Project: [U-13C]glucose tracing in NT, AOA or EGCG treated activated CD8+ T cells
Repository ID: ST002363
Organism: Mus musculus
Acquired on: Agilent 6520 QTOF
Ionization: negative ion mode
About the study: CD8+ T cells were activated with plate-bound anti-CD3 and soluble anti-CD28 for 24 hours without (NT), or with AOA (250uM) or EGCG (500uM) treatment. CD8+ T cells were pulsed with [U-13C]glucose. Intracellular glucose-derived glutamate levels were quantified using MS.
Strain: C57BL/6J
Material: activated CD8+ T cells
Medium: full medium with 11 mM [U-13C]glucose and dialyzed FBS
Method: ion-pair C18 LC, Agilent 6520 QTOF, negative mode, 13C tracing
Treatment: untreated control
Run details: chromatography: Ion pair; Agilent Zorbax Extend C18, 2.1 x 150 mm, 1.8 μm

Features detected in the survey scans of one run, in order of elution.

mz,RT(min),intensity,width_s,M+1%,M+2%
1012.679,6.43,1.6e3,1,-,-
1067.318,6.43,1.4e3,1,-,-
1194.606,6.43,1.4e3,2,-,-
652.799,6.43,1.4e3,2,-,-
1049.312,6.43,1.4e3,1,-,-
316.909,6.43,1.4e3,1,-,-
1201.930,6.43,1.4e3,1,-,-
1089.300,6.43,1.4e3,1,-,-
849.384,6.43,1.3e3,2,-,-
1147.291,6.43,1.3e3,1,-,-
874.713,6.43,1.3e3,2,-,-
980.020,6.43,1.3e3,1,-,-
867.387,6.43,1.3e3,1,-,-
556.821,6.43,1.3e3,2,-,-
1241.916,6.43,1.3e3,1,-,-
248.077,6.44,3.5e3,2,-,-
197.039,6.44,2.5e3,1,-,-
1017.973,6.44,1.7e3,3,-,-
287.050,6.44,1.6e3,2,-,-
889.373,6.44,1.6e3,2,-,-
556.827,6.44,1.4e3,2,-,-
1129.286,6.44,1.4e3,1,-,-
904.025,6.44,1.4e3,2,-,-
505.836,6.44,1.4e3,2,-,-
249.080,6.44,1.2e3,2,-,-
277.032,6.44,3.4e3,3,-,-
114.027,6.44,2.6e3,2,-,-
289.058,6.44,1.7e3,2,-,-
290.062,6.44,1.6e3,2,-,-
179.055,6.45,2.8e3,3,-,-
201.069,6.45,1.4e3,3,-,-
74.024,6.45,4.7e3,2,-,-
544.953,6.45,3.5e3,3,-,-
154.062,6.45,2.0e3,2,-,-
136.051,6.45,2.0e3,3,-,-
225.055,6.45,1.6e3,2,-,-
751.721,6.45,1.6e3,3,-,-
61.988,6.45,1.5e3,2,-,-
604.841,6.45,1.2e3,2,-,-
184.072,6.46,4.6e3,2,-,-
105.038,6.46,4.5e3,2,-,-
522.792,6.46,3.5e3,3,-,-
380.851,6.46,3.3e3,3,-,-
566.933,6.46,3.1e3,2,-,-
424.994,6.46,2.5e3,2,-,-
215.032,6.46,2.3e3,2,-,-
436.070,6.46,2.2e3,2,-,-
904.655,6.46,1.9e3,3,-,-
230.077,6.46,1.9e3,3,-,-
664.732,6.46,1.8e3,2,-,-
110.045,6.46,1.6e3,2,-,-
402.833,6.46,1.5e3,2,-,-
702.731,6.46,1.3e3,2,-,-
784.693,6.46,2.3e3,3,-,-
377.143,6.46,1.5e3,1,-,-
260.891,6.46,1.4e3,2,-,-
631.760,6.47,1.5e3,2,-,-
298.067,6.47,2.2e3,2,-,-
544.773,6.47,1.8e3,3,-,-
322.913,6.48,2.1e3,6,-,-
396.864,6.48,2.0e3,5,-,-
254.926,6.48,4.5e3,6,-,-
448.839,6.49,2.8e3,5,-,-
132.867,6.50,2.1e3,9,-,-
394.844,6.50,1.4e3,5,-,-
378.134,6.50,1.5e3,2,-,-
420.143,6.50,1.3e3,3,29,92
154.928,6.52,3.9e3,5,-,-
274.888,6.52,1.7e3,5,-,-
156.925,6.52,1.3e3,6,-,-
134.866,6.53,2.1e3,8,-,-
587.794,6.53,1.6e3,2,-,-
957.972,6.54,2.0e3,5,-,-
102.956,6.54,1.2e3,6,-,-
223.048,6.54,1.7e3,2,-,-
132.944,6.55,1.5e3,5,-,-
295.078,6.56,3.5e3,2,-,-
296.078,6.56,1.3e3,2,-,-
291.063,6.56,1.2e3,2,-,-
111.018,6.56,3.2e3,3,-,-
345.086,6.56,2.1e3,1,-,-
154.975,6.56,1.5e3,2,-,-
179.055,6.56,1.5e3,3,-,-
296.082,6.56,1.4e3,3,-,-
112.021,6.56,1.3e3,2,-,-
625.876,6.57,1.6e3,3,-,-
249.038,6.57,4.3e3,3,-,-
363.982,6.57,2.2e3,3,-,-
269.014,6.58,4.6e3,3,-,-
505.921,6.58,4.2e3,3,17,-
407.945,6.58,3.9e3,2,-,-
387.969,6.58,3.3e3,3,42,-
271.021,6.58,2.3e3,2,-,-
527.902,6.58,2.3e3,2,-,-
435.039,6.58,1.9e3,2,-,-
507.929,6.58,1.8e3,2,-,-
576.982,6.58,1.5e3,2,-,-
168.028,6.58,1.4e3,2,-,-
337.061,6.58,3.9e3,2,31,-
214.033,6.58,3.6e3,3,16,-
339.068,6.58,2.8e3,2,-,-
289.992,6.58,2.5e3,2,-,-
457.020,6.58,2.3e3,2,28,-
459.028,6.58,2.0e3,2,44,-
341.075,6.58,1.8e3,2,-,-
216.040,6.58,1.7e3,3,-,-
437.045,6.58,1.7e3,2,-,-
409.950,6.58,1.6e3,3,-,-
389.975,6.58,1.5e3,3,-,-
647.860,6.58,1.3e3,2,-,-
340.074,6.58,1.3e3,2,-,-
321.100,6.58,3.8e3,2,-,-
322.104,6.58,2.0e3,2,-,-
131.047,6.59,3.5e3,3,-,-
104.062,6.59,2.9e3,3,-,-
105.066,6.59,2.5e3,3,-,-
567.975,6.59,2.2e3,1,30,-
1034.992,6.59,2.1e3,23,-,-
133.050,6.59,1.6e3,2,-,-
687.934,6.59,1.4e3,2,-,-
342.079,6.59,1.3e3,2,-,-
807.893,6.59,1.3e3,1,-,-
106.070,6.59,1.2e3,3,-,-
665.953,6.59,2.8e3,2,-,-
667.959,6.59,1.9e3,1,33,-
569.982,6.59,1.7e3,2,-,-
785.910,6.59,1.5e3,1,-,-
132.048,6.60,3.3e3,3,-,-
450.022,6.60,3.0e3,2,44,-
499.101,6.60,1.2e3,2,-,-
779.088,6.61,3.1e3,2,49,63
332.071,6.61,2.4e3,3,-,-
777.083,6.61,2.1e3,3,40,-
877.064,6.61,1.4e3,3,-,-
681.111,6.61,1.3e3,2,51,66
663.142,6.61,3.0e3,2,55,32
272.088,6.61,2.3e3,2,-,-
288.067,6.61,1.6e3,2,-,-
757.105,6.62,2.8e3,2,56,83
755.099,6.62,2.3e3,2,53,-
274.095,6.62,1.5e3,2,-,-
384.081,6.63,4.4e3,2,38,-
386.086,6.63,2.0e3,2,42,-
408.064,6.63,2.3e3,3,-,-
547.999,6.63,3.5e3,4,37,-
643.972,6.63,1.8e3,2,-,-
550.006,6.63,1.5e3,5,56,-
667.958,6.64,1.5e3,2,-,-
645.981,6.64,1.2e3,2,-,-
154.974,6.64,1.7e3,2,-,-
100.934,6.65,1.4e3,7,-,-
132.942,6.65,1.3e3,3,-,-
785.913,6.65,1.2e3,2,-,-
283.053,6.65,2.3e3,6,-,-
296.894,6.65,1.7e3,7,-,-
74.024,6.65,1.4e3,3,-,-
385.964,6.65,1.3e3,4,-,-
236.022,6.65,1.7e3,3,-,-
119.048,6.65,1.3e3,2,-,-
674.781,6.66,4.2e3,7,-,-
794.740,6.66,2.3e3,6,-,-
259.091,6.66,1.5e3,2,-,-
226.983,6.66,1.4e3,3,-,-
186.038,6.66,3.2e3,3,-,-
305.997,6.66,1.3e3,2,-,-
357.968,6.67,2.9e3,2,-,-
305.999,6.67,1.6e3,2,-,-
221.051,6.67,1.6e3,4,-,-
203.066,6.67,1.3e3,2,-,-
134.866,6.67,1.4e3,2,-,-
598.786,6.67,2.4e3,3,-,-
478.827,6.68,2.8e3,3,-,-
816.723,6.68,2.6e3,4,-,-
956.976,6.68,1.3e3,6,-,-
404.871,6.68,1.2e3,2,-,-
718.745,6.68,2.0e3,3,-,-
134.865,6.68,1.9e3,7,-,-
254.925,6.68,1.4e3,4,-,-
248.972,6.69,2.7e3,10,-,-
467.888,6.69,1.6e3,2,-,-
124.007,6.69,1.3e3,7,-,-
108.012,6.69,4.3e3,2,-,-
284.915,6.69,3.5e3,4,-,-
154.927,6.69,2.6e3,5,-,-
232.943,6.69,2.5e3,5,-,-
347.929,6.69,1.9e3,2,-,-
176.002,6.69,1.6e3,1,-,-
227.971,6.69,3.3e3,2,-,-
957.971,6.69,1.8e3,6,-,-
205.991,6.69,1.6e3,2,-,-
205.989,6.70,1.6e3,3,-,-
226.980,6.70,1.5e3,3,-,-
412.882,6.71,2.2e3,7,-,-
132.945,6.71,1.7e3,4,-,-
98.973,6.71,1.5e3,8,-,-
116.928,6.71,1.3e3,7,-,-
210.963,6.71,4.3e3,4,-,-
196.894,6.72,1.5e3,4,-,-
132.867,6.73,1.6e3,8,-,-
335.130,6.74,2.1e3,4,-,-
